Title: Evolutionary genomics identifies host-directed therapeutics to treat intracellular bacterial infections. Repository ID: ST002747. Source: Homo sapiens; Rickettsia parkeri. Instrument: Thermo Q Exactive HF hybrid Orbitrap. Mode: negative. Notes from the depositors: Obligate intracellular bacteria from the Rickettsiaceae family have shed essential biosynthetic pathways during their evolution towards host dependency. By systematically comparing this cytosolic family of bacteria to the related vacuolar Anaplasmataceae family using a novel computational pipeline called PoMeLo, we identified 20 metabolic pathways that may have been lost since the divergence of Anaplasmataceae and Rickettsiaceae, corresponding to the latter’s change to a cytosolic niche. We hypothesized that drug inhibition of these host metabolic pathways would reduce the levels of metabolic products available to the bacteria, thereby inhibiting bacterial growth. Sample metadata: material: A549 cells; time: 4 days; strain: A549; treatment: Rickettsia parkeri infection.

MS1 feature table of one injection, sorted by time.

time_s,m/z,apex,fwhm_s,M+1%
292,1519.0697,2.8e5,7,-
293,785.5176,2.1e5,4,-
293,652.5242,1.9e5,2,-
293,1509.0373,5.7e5,3,127
293,1572.0482,3.2e5,3,-
293,754.2963,3.0e5,3,-
294,1548.0507,6.6e5,6,63
294,674.3333,5.2e5,4,-
294,1574.0689,3.1e5,4,-
294,1566.0726,3.0e5,5,83
294,866.5830,2.2e5,6,-
294,301.7929,8.8e5,4,-
294,1516.0592,7.2e5,7,88
294,434.3085,3.4e5,3,-
294,269.2122,2.7e5,11,-
294,673.4802,2.4e5,8,-
294,1479.0481,2.3e5,2,-
294,847.4453,2.2e5,3,-
294,488.3600,1.9e5,3,-
295,797.5438,9.4e5,9,32
295,1522.0370,6.5e5,4,85
295,782.4965,4.2e5,6,-
295,740.3256,3.8e5,3,-
295,1536.0580,3.4e5,5,79
295,718.4810,3.1e5,2,-
295,862.5049,2.3e5,2,-
295,413.2909,2.3e5,10,-
295,645.4507,2.1e5,7,-
295,329.2485,2.0e5,7,-
295,756.3206,4.2e5,3,-
295,770.3365,4.0e5,3,-
295,256.0828,2.3e5,11,-
295,740.5234,2.2e5,10,-
295,280.2362,1.9e5,11,-
296,816.5682,1.3e6,12,24
296,255.2253,1.7e5,8,-
296,746.5352,3.6e5,5,-
296,301.7881,7.4e5,4,-
296,493.3594,4.6e5,10,-
296,1542.0721,3.6e5,9,-
297,851.5659,3.6e5,5,-
297,494.3604,2.4e5,5,-
297,1082.6848,1.3e6,4,53
297,813.5671,8.2e5,4,-
297,732.5189,3.3e5,3,-
297,726.3098,2.5e5,3,-
297,287.9942,2.2e5,9,-
297,269.2485,1.9e5,10,-
298,854.2905,3.8e5,4,-
298,1543.0781,3.6e5,7,81
298,1068.6687,3.4e5,4,-
298,705.5676,1.9e5,5,-
298,851.5808,5.1e5,5,-
298,808.5120,3.8e5,6,-
298,751.5397,2.1e5,3,-
298,1505.0628,2.0e5,3,-
298,353.1997,1.9e5,3,-
298,738.3089,1.8e5,4,-
299,748.5507,7.9e5,3,-
299,744.4957,4.3e5,4,-
299,488.3598,1.8e5,3,-
299,680.4873,3.1e5,3,-
299,306.2517,2.9e5,12,-
299,786.6145,2.2e5,4,-
300,694.5057,4.3e5,3,-
300,759.5318,3.5e5,4,-
300,744.2360,2.3e5,4,-
300,842.5837,3.7e5,9,-
300,508.3492,3.0e5,6,-
300,724.4940,2.4e5,3,-
300,745.5011,2.3e5,3,-
300,858.3716,2.2e5,3,-
300,758.5348,2.2e5,8,-
300,798.5311,7.6e5,5,-
300,785.5492,2.2e5,5,-
300,861.5004,1.9e5,5,-
301,1463.0810,3.7e5,5,-
301,868.4927,2.5e5,3,-
301,829.5713,3.2e5,5,-
302,746.5741,8.8e5,4,-
302,1489.0979,5.9e5,4,92
302,505.3974,2.1e5,4,-
302,1492.1091,2.4e5,3,-
303,734.5353,6.8e5,9,49
303,1450.1332,1.7e6,4,104
303,694.4817,6.9e5,4,54
303,764.5148,3.6e5,4,-
303,761.2158,2.5e5,4,-
303,1446.6151,2.0e5,4,234
304,1517.1279,4.0e5,5,-
304,1505.1239,2.4e5,4,-
304,618.2877,4.0e5,4,-
304,437.2906,3.7e5,4,-
304,772.5500,2.5e5,7,-
304,1519.1318,1.8e5,4,-
305,1564.1169,4.8e5,3,85
305,843.5862,3.6e5,5,-
305,1590.1330,6.3e5,4,126
306,653.5375,4.6e5,2,-
306,672.4154,6.3e5,2,-
306,298.1299,5.4e5,2,-
306,445.3537,4.7e5,3,-
307,841.5807,1.3e6,9,-
307,862.6520,1.7e6,2,-
308,732.5253,1.6e6,3,-
309,860.5360,1.7e6,3,-
309,728.5253,1.7e6,3,-
310,733.5042,1.7e6,5,-
312,353.3424,1.1e6,3,32
313,389.2910,4.9e5,2,-
313,227.2012,4.8e5,13,-
313,379.3581,7.8e5,3,-
313,352.2134,3.7e5,2,-
313,1509.0918,1.4e6,4,63
313,895.0251,1.0e6,4,-
313,880.2010,1.0e6,4,-
313,365.3425,3.6e5,15,-
314,888.0312,1.4e6,4,56
314,887.9904,7.1e5,3,-
314,887.0989,1.6e6,4,-
314,888.0611,1.4e6,3,43
314,888.0078,5.3e5,3,-
315,776.5031,5.7e5,3,-
315,685.2578,4.5e5,4,-
315,653.5373,3.3e5,7,-
315,551.4800,1.4e6,4,32
316,682.2834,9.7e5,4,-
316,508.4734,8.7e5,4,-
316,571.4697,1.3e6,4,35
317,830.3409,9.4e5,4,51
317,1572.1200,3.8e5,2,90
317,1478.0574,3.8e5,3,107
317,746.5807,3.4e5,5,-
317,800.5669,1.3e6,2,-
317,651.5217,5.4e5,8,-
317,747.5422,4.3e5,3,-
317,1598.1351,3.7e5,2,-
317,544.4506,4.9e5,4,-
317,1576.1452,3.8e5,2,-
318,1453.0464,5.8e5,4,-
318,1496.1476,3.7e5,3,-
318,387.2754,3.6e5,3,-
318,1452.0440,3.3e5,3,-
318,493.3635,2.4e5,3,-
318,1534.1066,1.6e6,6,84
318,836.5452,9.6e5,4,69
318,796.5518,7.8e5,4,-
318,1551.1292,6.0e5,5,-
318,339.1998,5.5e5,5,-
318,689.5590,4.5e5,3,-
319,1509.0922,1.6e6,4,51
319,696.4981,8.4e5,4,-
319,862.5592,6.3e5,3,-
319,794.5743,6.1e5,4,-
319,726.5100,4.4e5,4,-
319,1531.1052,4.1e5,6,-
319,297.1528,3.4e5,9,-
319,772.5513,1.5e6,5,-
319,311.1686,1.3e6,5,20
319,939.5980,5.5e5,5,53
319,750.5081,4.8e5,2,-
319,741.5651,3.6e5,3,-
319,790.9626,3.0e5,5,-
319,309.1733,2.9e5,4,-
320,670.4826,1.2e6,3,38
320,740.5159,1.1e6,3,37
320,824.5462,8.4e5,5,59
320,793.5347,6.9e5,3,46
320,432.3151,3.5e5,3,-
320,1596.1189,3.0e5,3,-
320,744.5647,1.5e6,4,46
320,1508.0886,1.5e6,4,-
320,1550.1283,1.3e6,6,-
320,698.5573,6.7e5,4,53
320,913.5283,3.6e5,3,-
320,572.4642,2.9e5,4,-
320,570.4664,7.9e5,4,-
320,221.1542,3.1e5,6,-
321,535.4924,5.4e5,4,-
321,796.3887,4.0e5,8,-
321,834.5678,3.9e5,4,-
321,648.4831,4.3e5,4,-
321,794.3732,4.2e5,5,-
321,808.3888,4.0e5,5,-
321,1420.0398,3.2e5,2,-
322,848.5817,7.5e5,5,81
322,1520.0872,6.3e5,3,123
322,784.5517,3.7e5,5,-
322,1325.0417,2.2e5,2,-
322,534.4896,1.2e6,4,-
322,798.5661,6.9e5,6,-
322,770.3360,5.7e5,4,-
322,743.5433,4.6e5,9,-
322,835.5708,3.0e5,3,-
322,505.3972,2.9e5,4,-
323,708.4982,8.8e5,4,-
323,762.5648,4.7e5,4,-
323,789.4645,4.2e5,4,-
323,756.3205,4.0e5,4,-
323,433.3355,3.9e5,27,-
323,753.3212,3.4e5,3,-
323,761.5858,3.4e5,5,-
323,239.0593,2.7e5,3,-
323,225.3970,2.5e5,4,-
323,723.5168,2.4e5,4,-
323,225.4024,2.2e5,4,-
323,269.2487,2.2e5,22,-
323,1574.1357,1.2e6,5,106
323,1446.0541,5.3e5,4,93
323,701.5123,5.0e5,4,-
323,327.2328,3.5e5,6,-
323,1478.0466,3.0e5,7,94
323,316.1042,1.9e5,4,-
324,1560.1215,7.8e5,9,110
324,810.4037,4.3e5,9,-
324,313.0785,3.3e5,4,-
324,403.3065,3.0e5,33,-
324,782.3775,3.0e5,4,-
324,223.0280,2.9e5,4,-
324,742.5384,1.2e6,6,-
324,735.5395,7.4e5,4,-
324,775.5984,4.8e5,4,-
324,709.5020,4.7e5,5,-
324,1578.0955,4.1e5,4,123
324,820.5894,3.3e5,4,-
324,301.7954,1.1e6,2,-
324,754.3416,8.4e5,4,-
324,692.3043,4.7e5,4,-
324,847.5725,3.0e5,6,-
324,508.3503,2.6e5,22,-
324,800.3199,2.6e5,3,-
324,749.5313,2.3e5,4,-
324,826.3988,2.2e5,4,-
325,874.5942,5.3e5,5,-
325,734.5371,1.3e6,5,-
325,740.3260,6.1e5,4,44
325,1496.0703,5.9e5,4,106
325,928.6034,4.3e5,5,-
325,899.6032,4.1e5,5,-
325,1586.1382,3.2e5,4,89
325,737.3267,3.0e5,4,-
325,1580.1096,2.1e5,5,-
325,277.2174,2.0e5,18,-
325,851.5640,2.0e5,3,-
326,1572.1201,4.5e5,6,100
326,927.5989,4.3e5,7,-
326,1528.0602,4.3e5,4,95
326,755.3449,3.5e5,4,-
326,233.1544,2.5e5,25,-
326,1504.0583,3.9e5,3,88
326,292.1919,3.0e5,29,-
326,418.3258,2.2e5,17,-
326,222.4028,2.1e5,12,-
327,280.2364,2.2e5,7,-
327,768.5558,2.1e5,13,-
327,465.3263,2.0e5,10,-
327,256.0831,1.7e5,6,-
327,508.3763,2.9e5,10,-
327,900.6066,2.3e5,5,-
327,491.3390,1.8e5,10,-
328,493.3594,4.5e5,22,-
328,1498.0812,4.1e5,5,85
328,222.3967,2.5e5,12,-
328,309.1732,1.8e5,6,-
328,1472.0710,4.9e5,7,85
328,1555.0783,2.7e5,4,56
329,836.5827,1.4e6,4,57
329,691.5021,2.5e5,5,-
329,553.4960,2.1e5,6,-
329,654.5404,2.0e5,4,-
329,283.2557,1.8e5,4,-
329,1523.0901,4.7e5,7,-
329,845.6030,4.3e5,12,-
329,878.5922,4.0e5,14,73
329,352.2132,3.6e5,6,-
329,578.4987,2.9e5,5,-
329,625.5060,2.5e5,16,-
329,1454.0254,2.5e5,5,84
329,811.5331,2.4e5,5,-
329,241.2171,2.4e5,14,-
329,1507.0924,2.3e5,11,-
329,783.5675,2.1e5,4,-
329,570.5107,3.0e5,4,47
329,1550.1113,2.6e5,3,-
329,792.3943,2.4e5,3,-
329,556.4952,2.2e5,4,-
329,828.5307,1.9e5,4,-
330,1481.0746,3.1e5,4,-
330,1554.0764,2.8e5,4,-
330,387.2754,2.7e5,21,-
330,1524.0947,2.5e5,6,-
330,670.4834,2.3e5,5,-
330,677.5364,2.2e5,15,-
330,535.4932,2.1e5,5,-
331,862.5984,6.4e5,5,-
331,676.5289,2.9e5,4,-
331,598.4890,2.6e5,5,-
331,1456.0774,2.5e5,4,116
331,797.6059,1.6e6,4,53
331,876.6142,8.7e5,4,67
331,733.5517,8.7e5,4,50
331,800.3196,5.4e5,4,25
331,893.6076,3.7e5,12,-
331,1534.1216,3.2e5,3,-
331,236.1051,2.9e5,30,-
331,1438.0638,2.4e5,4,114
332,787.5681,1.1e6,8,-
332,577.4957,9.1e5,5,-
332,1531.0928,5.1e5,4,-
332,1480.0607,3.7e5,7,-
332,794.6063,2.4e5,4,-
332,570.4665,2.4e5,4,-
332,783.3040,2.0e5,3,-
332,581.4991,8.3e5,6,-
332,1512.0523,3.5e5,4,127
332,702.3654,3.3e5,3,-
333,301.7908,8.3e5,8,-
333,798.3688,3.6e5,4,44
333,782.3741,2.9e5,4,-
333,1530.0829,4.2e5,6,-
333,1494.0328,3.4e5,3,109
333,768.3572,3.2e5,4,-
333,267.2330,2.1e5,21,-
333,836.2843,2.0e5,3,-
333,901.5829,1.6e6,5,58
333,873.5882,1.6e6,4,49
333,1504.0752,5.2e5,4,101
333,1462.0359,4.3e5,4,105
333,1492.0752,3.1e5,3,74
333,784.3530,2.7e5,4,64
333,1444.0202,2.6e5,2,108
333,1460.0695,1.8e5,3,-
334,918.6223,2.6e5,7,-
334,600.5218,2.2e5,3,-
334,614.5373,2.6e5,4,38
334,1432.0745,2.3e5,5,-
334,481.3315,2.0e5,16,-
334,654.5408,1.8e5,14,-
335,310.2026,2.7e5,9,-
335,1464.0763,2.7e5,5,97
335,928.6032,2.2e5,3,-
335,425.2913,1.8e5,10,-
335,836.5828,1.2e6,5,-
335,344.1354,4.1e5,28,-
335,875.5948,3.4e5,5,-
335,269.2123,2.4e5,22,-
335,413.3639,1.8e5,4,-
336,585.4855,8.3e5,4,48
336,558.4661,3.3e5,4,-
336,757.5517,7.2e5,5,41
336,726.5099,5.4e5,5,54
336,566.4993,3.9e5,4,-
336,636.4830,2.5e5,4,-
336,1556.1092,2.2e5,6,89
337,786.3032,4.6e5,4,38
337,740.3268,2.6e5,3,-
337,659.5037,1.8e5,12,-
337,522.4896,6.5e5,4,34
337,820.2894,4.4e5,4,-
337,489.3951,3.4e5,4,-
337,1494.1465,3.3e5,2,-
337,754.3421,2.4e5,4,-
337,1492.1192,2.2e5,4,93
337,1561.1562,2.2e5,5,-
337,766.3414,1.9e5,4,-
337,742.5317,1.5e6,6,-
337,565.4954,7.1e5,4,-
337,834.3050,5.4e5,4,-
337,1458.0895,3.2e5,4,86
337,1490.0963,2.2e5,3,-
337,420.3930,2.1e5,5,-
338,809.5829,9.2e5,5,50
338,419.3897,4.2e5,8,-
338,700.5293,2.6e5,5,-
338,744.4562,2.0e5,4,60
338,612.5216,2.0e5,3,-
338,488.3600,1.9e5,19,-
338,734.5144,4.7e5,6,50
338,419.3198,3.0e5,8,-
338,1544.1584,2.8e5,4,84
338,1509.1125,2.2e5,6,-
339,750.5364,7.8e5,4,19
339,282.2802,5.8e5,4,-
339,550.4845,3.8e5,4,39
339,450.3149,3.3e5,9,-
339,1484.0994,2.2e5,4,-
339,1586.1660,2.1e5,5,-
339,752.5600,2.1e5,5,-
339,316.1042,2.1e5,14,-
339,552.5001,1.9e5,4,-
339,786.5670,1.7e6,10,-
339,564.5002,4.7e5,4,-
339,445.3538,4.2e5,10,-
339,1558.1334,2.0e5,10,80
340,798.5670,6.2e5,5,-
340,1482.0888,3.1e5,5,86
340,1546.1538,1.8e5,4,-
341,1465.8973,6.8e5,4,41
341,835.5989,5.2e5,4,-
341,877.5822,3.7e5,5,-
